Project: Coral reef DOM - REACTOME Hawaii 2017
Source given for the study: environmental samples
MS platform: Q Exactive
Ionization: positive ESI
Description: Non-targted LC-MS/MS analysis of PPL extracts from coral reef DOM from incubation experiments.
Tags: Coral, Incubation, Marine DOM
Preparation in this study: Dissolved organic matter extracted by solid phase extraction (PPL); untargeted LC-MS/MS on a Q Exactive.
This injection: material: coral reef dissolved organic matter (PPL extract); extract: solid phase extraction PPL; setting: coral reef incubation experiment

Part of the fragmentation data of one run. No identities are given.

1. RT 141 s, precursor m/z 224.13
179.0341 100
179.0701 40
192.1020 8
224.1282 8
84.0809 3
149.0598 3
102.0915 3
195.0291 3
193.0498 2

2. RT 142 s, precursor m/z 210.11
165.0549 100
210.1128 23
192.1021 15
179.0342 5
147.0441 5
104.1182 4
75.0444 3
118.0944 3
179.0701 3
117.0912 2
87.0918 2

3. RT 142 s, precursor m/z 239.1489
194.1177 100
89.0598 69
133.0860 31
194.0533 18
149.0598 17
194.0808 9
121.0648 6
151.0391 5
193.0494 4
181.0501 4
221.1292 3
151.0760 3
177.1122 3
151.0966 2
167.0703 2
221.0751 2
176.0166 2
127.0752 2

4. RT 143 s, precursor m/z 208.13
163.0392 100
208.1331 46
151.0756 45
105.0700 14
133.0649 13
181.0498 7
165.0912 6
163.0748 5
170.1073 5
91.0544 4
179.1069 3
79.0544 2
135.0441 2
190.1226 2

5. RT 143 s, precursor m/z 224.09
179.0341 100
179.0702 45
224.0922 42
192.1020 10
149.0600 4
84.0809 3
193.0499 3
102.0914 2
195.0291 2

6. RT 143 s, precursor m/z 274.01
228.9498 100
274.0072 50

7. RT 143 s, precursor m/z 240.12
208.0972 100
222.1128 90
195.0656 68
165.0548 23
240.1231 20
181.0497 16
208.1317 16
195.1214 14
163.0392 12
151.0757 10
89.0599 7
177.0549 7
194.1178 6
222.1489 4
90.0631 4
163.0755 4
133.0650 3
121.0649 3

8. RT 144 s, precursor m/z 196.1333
164.1073 100
151.0756 75
119.0493 38
121.0649 31
196.1331 22
178.1228 9
137.0599 8
133.0649 8
91.0543 5
165.0547 2
178.0871 2
151.0406 2

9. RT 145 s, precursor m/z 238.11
193.0498 100
238.1076 17
206.0818 4
135.0441 2

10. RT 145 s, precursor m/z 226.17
208.1335 100
151.0755 48
133.0649 18
163.0755 16
105.0700 10
117.0911 7
194.1179 7
209.1388 5
181.0865 5
149.0599 3
91.0543 3
133.0858 3
75.0443 3
195.0656 2

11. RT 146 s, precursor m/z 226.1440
208.1335 100
151.0755 50
133.0649 18
163.0755 16
105.0700 11
117.0911 9
194.1179 7
209.1386 7
181.0867 5
226.1425 5
149.0599 3
133.0859 3
75.0444 3
91.0543 3

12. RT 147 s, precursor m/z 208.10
163.0392 100
208.0964 39
151.0756 28
105.0700 10
133.0649 8
165.0912 8
170.1072 5
163.0747 4
181.0499 4
179.1066 3
91.0544 3
190.1221 3
190.0864 2
79.0546 2

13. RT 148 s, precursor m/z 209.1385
117.0911 100
75.0443 77
133.0860 28
115.0755 15
93.0547 13
209.1376 11
97.0649 10
99.0805 8
170.1071 6
113.0598 5
164.0425 5
91.0391 4
173.1176 3

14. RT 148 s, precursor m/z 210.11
165.0549 100
210.1127 24
192.1021 13
179.0704 10
118.0945 9
75.0444 7
179.0344 6
117.0912 5
147.0442 4
76.0477 3
178.0866 3
104.1184 2
134.0895 2
164.1071 2

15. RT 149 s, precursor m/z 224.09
179.0703 100
179.0343 74
224.0922 32
192.1020 25
149.0599 7
165.0548 3
193.0496 2
119.0492 2

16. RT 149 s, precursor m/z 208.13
163.0392 100
208.1331 31
151.0756 29
105.0700 10
133.0649 8
163.0747 5
170.1071 4
181.0498 4
190.0861 3
91.0543 3
190.1219 3
79.0544 2
165.0912 2
107.0494 2
179.0341 2

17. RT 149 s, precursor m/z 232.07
232.0685 100
126.1027 58
102.0914 32
84.0809 30
214.0577 8
107.0492 5
186.9579 4
125.0950 4
223.1380 3
85.0842 2
133.0648 1
148.1120 1

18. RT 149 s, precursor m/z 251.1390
192.1021 100
251.1398 52
178.0865 49
206.0814 47
165.0549 15
117.0913 10
233.1295 10
146.0603 9
147.0442 7
119.0492 7
233.0935 6
179.0341 5
149.0596 3
206.1178 3
190.0861 3
223.1444 3
215.0815 2

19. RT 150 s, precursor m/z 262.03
244.0157 100
198.9578 20
216.9686 16
262.0263 8
170.9628 4
125.0949 3
200.9732 3

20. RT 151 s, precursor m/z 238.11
193.0498 100
238.1076 15
206.0816 4
135.0442 2

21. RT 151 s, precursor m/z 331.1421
139.0061 100
120.9955 22
117.0911 21
197.0481 20
157.0167 14
147.1605 5
87.0919 4
241.9275 3
179.0372 3
255.0893 2
286.9835 2
99.0804 2

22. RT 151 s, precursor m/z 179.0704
179.0702 100
91.0544 28
165.0549 25
119.0493 19
103.0543 18
137.0602 16
105.0700 13
149.0600 13
147.0444 13
121.0649 10
95.0492 10
79.0544 9
93.0699 8
83.0494 7
151.0756 7
133.1011 7
136.0520 7
108.0573 6

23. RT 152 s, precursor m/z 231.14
231.1369 100
84.0810 82
102.0915 52
222.1313 24
191.0703 8
165.0550 7
196.1330 5
119.0493 5
145.0647 4
86.0965 4
85.0887 3
103.0946 3
85.0842 3
133.0648 3
178.1225 3
213.1258 2
213.0644 2

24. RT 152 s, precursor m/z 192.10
192.1019 100
165.0549 58
119.0494 57
147.0443 22
149.0599 14
91.0544 7
174.0913 4
121.0647 3
107.0490 3
147.9571 3
93.0699 3
113.1073 2
133.0650 2
184.9594 1
174.1279 1

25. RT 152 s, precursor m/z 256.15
179.0705 100
165.0549 29
224.1285 13
149.0600 7
192.1020 6
121.0650 3
256.1524 3
89.0598 2
147.0441 2

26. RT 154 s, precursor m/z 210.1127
165.0549 100
210.1127 21
179.0704 16
192.1020 5
149.0599 5
179.0345 4
178.0863 2

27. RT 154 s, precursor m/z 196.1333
164.1072 100
178.1228 87
133.0649 71
119.0493 41
151.0755 17
196.1334 12
137.0599 10
105.0700 7
91.0543 4
165.0547 2

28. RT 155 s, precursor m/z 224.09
179.0703 100
179.0350 16
192.1019 13
224.0927 7
149.0598 6

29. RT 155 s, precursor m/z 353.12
255.1567 100
335.1229 69
241.0721 56
169.1451 39
197.1147 36
215.1260 28
307.1267 22
289.1118 20
317.1100 20
290.1027 15
336.1102 12
271.0973 12
243.1021 12
335.1599 12
201.0913 11
178.9987 11
157.0837 10
291.1330 10

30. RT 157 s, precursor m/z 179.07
179.0703 100
91.0543 26
137.0599 26
103.0543 25
83.0494 17
149.0601 16
121.0650 14
95.0492 11
119.0493 10
93.0700 10
136.0521 9
105.0699 7
151.0757 6
108.0571 5
79.0545 5
107.0492 4
123.0804 4
123.0442 4

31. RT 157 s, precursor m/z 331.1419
139.0061 100
120.9955 24
117.0911 21
197.0481 19
157.0168 15
147.1608 3
255.0900 2
179.0378 2

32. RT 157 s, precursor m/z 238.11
193.0498 100
238.1074 16
206.0815 4
192.9959 4
220.0969 2
107.0491 2
135.0441 2

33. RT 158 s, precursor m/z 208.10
163.0392 100
151.0756 46
208.0963 40
105.0700 15
133.0649 12
163.0750 7
190.1228 5
101.0711 4
79.0544 3
91.0544 3
170.1070 3
107.0492 3
190.0862 3
165.0914 2
102.0743 2
179.0347 2
181.0503 2

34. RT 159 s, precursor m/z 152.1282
103.0755 100
135.1017 18

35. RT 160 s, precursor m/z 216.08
198.0683 100
153.0103 17
171.0209 15
216.0789 6
157.0861 3
125.0153 3
185.0003 3
155.0260 3

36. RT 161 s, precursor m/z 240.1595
208.1334 100
151.0755 43
133.0649 17
163.0755 12
105.0700 9
222.1481 5
240.1589 4
222.1130 3
181.0859 3
91.0543 3
195.1208 2

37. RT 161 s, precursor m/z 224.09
179.0703 100
179.0342 95
192.1020 43
224.0925 40
149.0599 24
84.0809 13
102.0914 8
165.0548 7
119.0493 3
215.1232 3
167.0704 3
147.0441 3
193.0496 3
206.1170 2
93.0699 2
195.0289 2
163.0391 2

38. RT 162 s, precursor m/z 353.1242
353.1253 100
255.1568 28
197.1151 11
215.1256 10
335.1227 8
178.9985 3
307.1243 3
289.1128 2
335.1605 2
157.0837 2
317.1078 2
237.0411 2
160.9882 2
335.0818 2
139.0730 2
271.0973 2
336.1080 2
247.1769 1

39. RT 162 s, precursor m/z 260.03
242.0178 100
196.9598 19
214.9710 15
214.9526 6
260.0317 6
168.9649 4
184.9599 4
111.0862 3
198.9756 3
177.1150 2

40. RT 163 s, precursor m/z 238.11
193.0498 100
238.1075 17
84.0809 8
102.0914 7
175.0755 4
206.0814 4
220.1326 3
135.0442 2
179.0704 2
220.0960 2
107.0492 2

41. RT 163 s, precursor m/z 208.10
163.0392 100
151.0756 54
208.0963 35
105.0700 18
133.0649 17
163.0751 7
190.1226 5
91.0543 4
79.0544 3
190.0863 3
170.1070 2
181.0503 2
165.0913 2

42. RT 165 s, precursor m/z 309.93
264.8681 100
309.9258 10
126.1027 4

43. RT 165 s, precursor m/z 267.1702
222.1129 100
195.0654 42
267.1716 16
194.1179 15
165.0549 13
208.1337 7
151.0756 7
249.1247 5
235.1440 4
173.0813 3
163.0756 3
133.0649 3
240.1234 3
85.0286 3
147.0441 2
250.1071 2
177.0546 2

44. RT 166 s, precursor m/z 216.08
198.0681 100
153.0103 18
171.0208 16
216.0793 5
125.0153 3
155.0259 3

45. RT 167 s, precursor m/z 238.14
238.1439 100
193.0498 73
84.0809 21
102.0914 20
175.0755 9
220.1332 4
133.0649 3
206.0810 2
178.1225 2
177.1153 2
149.0600 2
107.0493 2
135.0443 2
220.0966 2

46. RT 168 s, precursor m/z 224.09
179.0342 100
179.0703 63
224.0924 41
192.1021 36
149.0599 22
84.0809 9
193.0497 7
102.0914 7
165.0549 5
167.0704 3
119.0492 3
147.0445 2
93.0700 2
215.1411 2
195.0290 2

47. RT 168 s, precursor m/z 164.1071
119.0493 100
164.1072 49
137.0598 26
91.0543 22
121.0648 4

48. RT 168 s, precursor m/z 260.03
242.0177 100
196.9598 19
214.9707 15
111.0862 13
184.9599 10
214.9524 9
177.1150 9
260.0285 7
178.1227 5
168.9650 4
221.1651 3
198.9755 3
100.1121 2

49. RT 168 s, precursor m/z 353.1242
353.1261 100
255.1569 23
335.1229 9
215.1256 7
197.1150 7
157.0834 4
307.1260 3
289.1133 3
317.1082 3
237.0404 3
178.9987 3
160.9883 3
336.1094 2
229.1657 2
335.1587 2
295.0824 2
247.1767 2
290.1025 2

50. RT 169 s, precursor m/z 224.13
179.0341 100
179.0702 58
192.1020 34
149.0599 24
224.1281 17
84.0809 10
102.0914 10
193.0497 10
165.0548 6
167.0705 3
119.0493 3
215.1412 3
195.0291 2
93.0700 2

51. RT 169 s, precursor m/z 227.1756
100.1121 100
227.1757 39
209.1651 31
83.0857 4

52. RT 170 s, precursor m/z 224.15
179.0342 100
179.0703 56
192.1021 35
224.1468 28
149.0599 23
193.0497 13
84.0810 13
102.0914 11
165.0549 6
167.0704 3
215.1416 3
119.0494 3
195.0292 3
93.0700 2
206.1181 2
147.0443 2

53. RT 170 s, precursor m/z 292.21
292.2123 100
102.0914 45
97.0649 10
115.0754 8
84.0810 7
274.1136 5
274.2030 3
100.0759 3
274.1455 3
160.1337 2
120.1022 2
274.0352 2
140.0817 1
275.1405 1
151.0389 1
100.0506 1

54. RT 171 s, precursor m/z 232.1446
214.0444 100
232.1431 79
126.1027 74
186.9578 60
186.9969 50
107.0492 6
125.0948 4
168.9861 4
84.0811 3
186.1277 2
102.0913 2

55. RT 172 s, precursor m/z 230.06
212.0475 100
185.0002 49
230.0581 24
184.9601 12
166.9894 3
107.0492 2

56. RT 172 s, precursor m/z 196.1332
196.1333 100
164.1072 98
119.0492 34
102.0914 27
84.0809 20
133.0649 18
137.0598 8
105.0699 6
178.1227 5
91.0542 4
151.0755 3
107.0492 3

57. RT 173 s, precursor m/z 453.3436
227.1757 100
100.1121 38
209.1651 24

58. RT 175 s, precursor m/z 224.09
179.0341 100
179.0702 61
224.0922 44
192.1020 33
193.0496 28
149.0598 26
84.0809 18
102.0914 17
165.0548 5
206.1174 5
215.1410 4
119.0490 3
167.0701 3
93.0699 3
147.0442 3
133.0649 3
192.0658 2
195.0291 2

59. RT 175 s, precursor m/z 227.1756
100.1120 100
227.1755 41
209.1649 31
83.0856 4

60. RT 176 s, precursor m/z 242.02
242.0177 100
210.1394 66
196.9598 59
214.9704 58
168.9649 35
151.0755 14
153.0814 12
208.1332 11
198.9753 11
209.1364 10
152.0788 9
224.1107 6
133.0649 6
165.0806 5
135.0712 5
90.0463 4
105.0701 3
134.0682 3
